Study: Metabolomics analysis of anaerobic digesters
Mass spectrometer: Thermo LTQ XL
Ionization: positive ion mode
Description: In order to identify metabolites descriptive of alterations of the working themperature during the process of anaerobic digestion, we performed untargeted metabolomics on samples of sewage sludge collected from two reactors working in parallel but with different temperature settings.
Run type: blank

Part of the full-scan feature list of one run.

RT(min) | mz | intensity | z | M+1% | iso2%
6.77 | 399.999 | 6.8e3 | - | - | -
6.79 | 346.331 | 7.2e3 | - | - | -
6.79 | 212.117 | 5.7e3 | - | - | -
6.80 | 358.367 | 4.5e4 | - | - | -
6.80 | 267.171 | 7.1e3 | - | - | -
6.80 | 368.425 | 6.8e3 | - | - | -
6.80 | 124.095 | 5.4e3 | - | - | -
6.82 | 112.895 | 2.6e4 | - | - | -
6.82 | 102.074 | 1.3e4 | - | - | -
6.82 | 435.253 | 1.1e4 | - | - | -
6.82 | 326.066 | 1.1e4 | - | - | -
6.82 | 164.171 | 7.0e3 | - | - | -
6.82 | 261.130 | 5.8e3 | - | - | -
6.83 | 356.352 | 2.8e4 | - | - | -
6.83 | 300.289 | 6.8e3 | - | - | -
6.85 | 275.277 | 2.9e4 | - | - | -
6.85 | 83.060 | 9.4e3 | - | - | -
6.86 | 359.371 | 9.3e3 | - | - | -
6.86 | 164.079 | 7.0e3 | - | - | -
6.86 | 164.140 | 6.3e3 | - | - | -
6.88 | 64.015 | 2.0e5 | - | - | -
6.88 | 192.141 | 1.2e4 | - | - | -
6.88 | 95.060 | 6.3e3 | - | - | -
6.90 | 60.044 | 3.5e5 | 1 | 2 | -
6.90 | 330.336 | 5.9e4 | 1 | 27 | -
6.90 | 328.321 | 3.9e4 | - | - | -
6.90 | 81.987 | 1.7e4 | - | - | -
6.90 | 260.221 | 1.5e4 | - | - | -
6.90 | 146.094 | 1.2e4 | - | - | -
6.90 | 82.970 | 7.1e3 | - | - | -
6.90 | 79.029 | 7.1e3 | - | - | -
6.91 | 302.305 | 7.7e4 | 1 | 23 | -
6.91 | 262.201 | 1.8e4 | - | - | -
6.91 | 114.892 | 8.6e3 | - | - | -
6.91 | 289.113 | 6.2e3 | - | - | -
6.91 | 80.993 | 5.0e3 | - | - | -
6.93 | 104.992 | 8.0e3 | - | - | -
6.93 | 344.316 | 6.9e3 | - | - | -
6.93 | 344.227 | 5.3e3 | - | - | -
6.94 | 123.091 | 2.4e5 | - | - | -
6.94 | 164.107 | 3.4e4 | - | - | -
6.94 | 164.115 | 2.4e4 | - | - | -
6.94 | 286.122 | 5.8e3 | - | - | -
6.96 | 370.331 | 3.9e4 | - | - | -
6.96 | 192.141 | 1.3e4 | - | - | -
6.96 | 151.096 | 6.1e3 | - | - | -
6.96 | 397.294 | 5.5e3 | - | - | -
6.97 | 372.347 | 7.1e4 | - | - | -
6.97 | 124.087 | 1.1e4 | - | - | -
6.97 | 212.086 | 8.7e3 | - | - | -
6.97 | 217.104 | 7.8e3 | - | - | -
6.97 | 263.178 | 7.6e3 | - | - | -
6.97 | 468.389 | 6.1e3 | - | - | -
6.97 | 164.098 | 5.7e3 | - | - | -
6.97 | 194.570 | 5.0e3 | - | - | -
6.99 | 146.980 | 5.6e3 | - | - | -
7.00 | 96.921 | 1.4e4 | - | - | -
7.00 | 325.072 | 1.3e4 | - | - | -
7.00 | 286.120 | 1.1e4 | - | - | -
7.00 | 79.988 | 5.0e3 | - | - | -
7.02 | 373.350 | 1.6e4 | - | - | -
7.02 | 111.066 | 1.4e4 | - | - | -
7.02 | 81.988 | 1.1e4 | - | - | -
7.02 | 286.108 | 1.0e4 | - | - | -
7.02 | 101.068 | 8.0e3 | - | - | -
7.03 | 268.103 | 1.0e4 | - | - | -
7.03 | 212.118 | 6.8e3 | - | - | -
7.03 | 95.060 | 5.2e3 | - | - | -
7.05 | 64.015 | 1.8e5 | - | - | -
7.05 | 399.357 | 6.0e3 | - | - | -
7.06 | 123.091 | 2.7e5 | - | - | -
7.06 | 214.252 | 8.3e3 | - | - | -
7.08 | 101.073 | 9.6e3 | - | - | -
7.08 | 95.024 | 5.5e3 | - | - | -
7.09 | 258.279 | 1.0e4 | - | - | -
7.09 | 371.335 | 8.4e3 | - | - | -
7.09 | 290.232 | 5.5e3 | - | - | -
7.11 | 371.298 | 5.3e3 | - | - | -
7.11 | 193.143 | 5.3e3 | - | - | -
7.11 | 496.420 | 4.9e3 | - | - | -
7.12 | 247.209 | 2.8e4 | - | - | -
7.12 | 112.895 | 2.7e4 | - | - | -
7.12 | 411.321 | 1.2e4 | - | - | -
7.12 | 459.349 | 1.0e4 | - | - | -
7.12 | 217.104 | 6.7e3 | - | - | -
7.12 | 197.164 | 6.7e3 | - | - | -
7.14 | 120.966 | 1.3e4 | - | - | -
7.14 | 459.351 | 8.5e3 | - | - | -
7.14 | 326.305 | 7.3e3 | - | - | -
7.14 | 267.171 | 6.3e3 | - | - | -
7.14 | 150.094 | 5.0e3 | - | - | -
7.15 | 79.989 | 3.4e5 | - | - | -
7.15 | 230.247 | 1.8e4 | - | - | -
7.18 | 123.091 | 2.9e5 | - | - | -
7.18 | 64.015 | 1.9e5 | - | - | -
7.18 | 268.102 | 9.8e3 | - | - | -
7.18 | 124.087 | 9.7e3 | - | - | -
7.21 | 104.992 | 9.3e3 | - | - | -
7.23 | 288.253 | 1.6e4 | - | - | -
7.23 | 98.918 | 5.0e3 | - | - | -
